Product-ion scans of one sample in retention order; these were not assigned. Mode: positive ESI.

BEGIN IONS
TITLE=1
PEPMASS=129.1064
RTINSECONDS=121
127.0407 100
END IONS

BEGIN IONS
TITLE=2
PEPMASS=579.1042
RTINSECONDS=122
409.0977 100
289.0746 67
418.0624 66
187.0413 58
135.0387 57
291.0813 48
215.0719 47
417.0294 46
437.1150 46
483.0544 46
END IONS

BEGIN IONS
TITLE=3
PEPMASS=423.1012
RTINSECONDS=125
291.0843 100
223.0929 37
292.0946 23
192.8754 16
166.0514 15
107.8540 14
139.0414 14
143.0502 14
134.9994 13
251.9353 13
END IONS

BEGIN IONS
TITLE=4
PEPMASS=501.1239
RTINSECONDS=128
185.0840 100
192.0720 56
225.1068 56
303.1178 56
299.1462 53
137.0583 51
388.1749 51
475.1351 51
339.2301 49
265.1311 45
END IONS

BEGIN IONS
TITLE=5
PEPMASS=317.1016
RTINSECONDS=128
197.0772 100
139.0765 65
125.0602 61
251.0927 61
315.1544 60
178.0661 58
185.1029 56
160.0567 55
299.1222 55
215.0310 48
END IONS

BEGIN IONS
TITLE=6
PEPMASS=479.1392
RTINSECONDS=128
227.0901 100
299.1125 53
311.1099 49
281.1067 49
393.2258 48
139.0413 35
178.0607 32
105.9628 31
153.1606 31
277.1077 31
END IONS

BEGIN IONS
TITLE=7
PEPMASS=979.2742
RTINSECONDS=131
501.1560 100
502.1631 38
482.1011 33
261.1054 31
438.2807 31
837.1417 28
687.1920 27
768.0951 27
813.1432 26
737.7180 26
END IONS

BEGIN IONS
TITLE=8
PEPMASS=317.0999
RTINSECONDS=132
108.0545 100
209.0853 77
269.1089 75
263.0937 70
91.0535 69
145.9974 60
232.0237 59
221.0847 57
227.0907 56
259.1152 52
END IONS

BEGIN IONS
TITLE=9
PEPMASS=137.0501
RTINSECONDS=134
120.9728 100
122.0324 100
125.0453 11
END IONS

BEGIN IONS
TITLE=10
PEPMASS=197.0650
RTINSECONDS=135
181.0823 100
135.0387 73
195.0828 61
156.9771 60
179.0736 59
177.1085 56
98.0563 49
151.0401 49
128.9477 47
145.0803 47
END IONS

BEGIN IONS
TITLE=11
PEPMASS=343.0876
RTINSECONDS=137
327.2010 100
341.1659 47
139.0717 45
323.1753 45
216.0857 43
254.8308 41
281.9689 41
135.0156 40
177.1165 40
217.0786 40
END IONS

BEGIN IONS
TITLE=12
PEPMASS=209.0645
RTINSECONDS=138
151.1059 100
163.0084 98
145.0276 96
149.0214 94
163.1355 94
107.0473 90
191.1462 87
193.0799 87
207.1060 87
191.9643 81
END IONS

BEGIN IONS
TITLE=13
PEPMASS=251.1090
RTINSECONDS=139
249.1537 100
225.0709 93
232.1542 93
219.0126 90
105.0306 87
224.1135 75
205.0860 73
140.0663 72
125.0742 67
143.1808 66
END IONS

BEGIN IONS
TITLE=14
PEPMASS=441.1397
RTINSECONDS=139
333.1397 100
370.0602 100
181.0903 79
214.1301 74
399.2193 73
241.1451 71
247.0033 71
359.1649 71
174.0311 66
195.1096 63
END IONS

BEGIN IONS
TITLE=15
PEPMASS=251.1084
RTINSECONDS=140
225.0648 100
190.0883 86
232.0797 80
119.0802 78
177.9703 78
203.0616 78
97.8573 76
215.1242 76
221.0403 75
103.1260 73
END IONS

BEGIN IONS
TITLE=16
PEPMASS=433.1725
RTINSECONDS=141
373.1274 100
266.1754 81
257.1488 72
137.0559 69
389.1397 68
211.0165 67
246.0096 61
369.2068 60
173.1264 57
374.1370 56
END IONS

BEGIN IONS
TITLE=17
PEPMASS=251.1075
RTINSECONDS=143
144.0060 100
183.8081 98
232.0875 83
233.1102 83
210.0319 78
132.0786 75
228.1116 66
236.8506 66
249.1663 66
233.0339 62
END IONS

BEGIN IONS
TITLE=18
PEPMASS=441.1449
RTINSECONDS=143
394.7149 100
240.9850 84
307.1573 76
241.1117 74
241.1364 71
347.1121 71
252.1280 68
364.1461 66
239.0825 63
255.1518 62
END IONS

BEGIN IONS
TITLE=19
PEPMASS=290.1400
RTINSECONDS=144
160.1323 100
123.0451 99
226.1428 90
139.0381 86
244.1963 86
186.9841 65
207.0430 63
255.1232 61
165.0556 60
230.1398 60
END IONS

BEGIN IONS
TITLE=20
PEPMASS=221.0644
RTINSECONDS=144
191.0665 100
156.1553 95
123.1188 89
97.0636 87
151.9241 87
141.0101 84
173.0768 80
112.9520 75
142.9380 71
174.9960 70
END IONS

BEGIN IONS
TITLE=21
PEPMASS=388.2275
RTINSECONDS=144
371.2295 100
343.2482 18
386.2167 18
369.0043 17
167.0685 16
254.1482 16
177.1112 15
265.1764 15
193.0883 15
328.2071 15
END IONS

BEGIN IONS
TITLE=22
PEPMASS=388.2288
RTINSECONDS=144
371.2287 100
372.2346 38
119.9004 33
386.2985 32
115.0898 29
327.2017 29
371.2745 29
341.1017 28
296.0731 27
174.1071 26
END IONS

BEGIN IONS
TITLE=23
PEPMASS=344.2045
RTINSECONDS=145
327.2006 100
342.6987 29
185.0901 27
328.2038 24
140.9792 23
253.0862 23
229.1105 22
284.1719 22
215.0979 21
183.0533 21
END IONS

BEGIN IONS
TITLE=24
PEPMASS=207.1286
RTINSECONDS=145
169.0550 100
100.0728 93
133.1074 88
115.9583 74
105.0644 72
171.1003 67
190.9700 58
187.0928 56
104.9286 40
END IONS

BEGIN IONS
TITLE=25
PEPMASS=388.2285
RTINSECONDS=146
371.2288 100
372.2321 51
386.1944 28
323.8372 24
372.1878 23
186.0136 22
338.9475 22
318.1501 20
221.1394 20
327.3457 20
END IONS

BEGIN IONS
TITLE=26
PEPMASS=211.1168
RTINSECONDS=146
195.1233 100
137.0349 63
157.0493 61
151.0470 60
154.0953 58
193.1239 51
135.9699 49
191.0141 49
195.0649 46
209.0781 46
END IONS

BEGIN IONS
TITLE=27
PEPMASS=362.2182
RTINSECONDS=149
318.0970 100
195.9946 97
125.0587 77
105.1285 74
265.0856 69
272.9917 69
300.1486 69
177.9890 67
267.1193 67
272.1735 64
END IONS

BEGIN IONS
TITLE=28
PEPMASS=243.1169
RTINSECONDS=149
241.1392 100
197.1253 49
132.0992 39
225.1235 36
192.0140 29
211.0571 26
173.0087 25
153.0891 23
178.0421 21
227.1268 20
END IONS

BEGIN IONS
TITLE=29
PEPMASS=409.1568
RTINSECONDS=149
407.1917 100
407.3042 56
94.0403 55
250.0718 54
260.1287 48
371.2441 48
165.0527 46
399.0762 46
225.1127 45
382.1481 45
END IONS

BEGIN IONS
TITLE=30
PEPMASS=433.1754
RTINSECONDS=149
174.0259 100
211.8674 98
196.0364 96
128.0701 92
209.0840 92
149.0311 91
417.1227 91
385.1184 87
398.1861 85
127.1461 79
END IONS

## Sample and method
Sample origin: Homo sapiens
Acquired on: maXis
Clinical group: healthy
Method: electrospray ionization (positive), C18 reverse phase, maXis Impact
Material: skin swab
Extract: ethanol-water (1:1)
Study: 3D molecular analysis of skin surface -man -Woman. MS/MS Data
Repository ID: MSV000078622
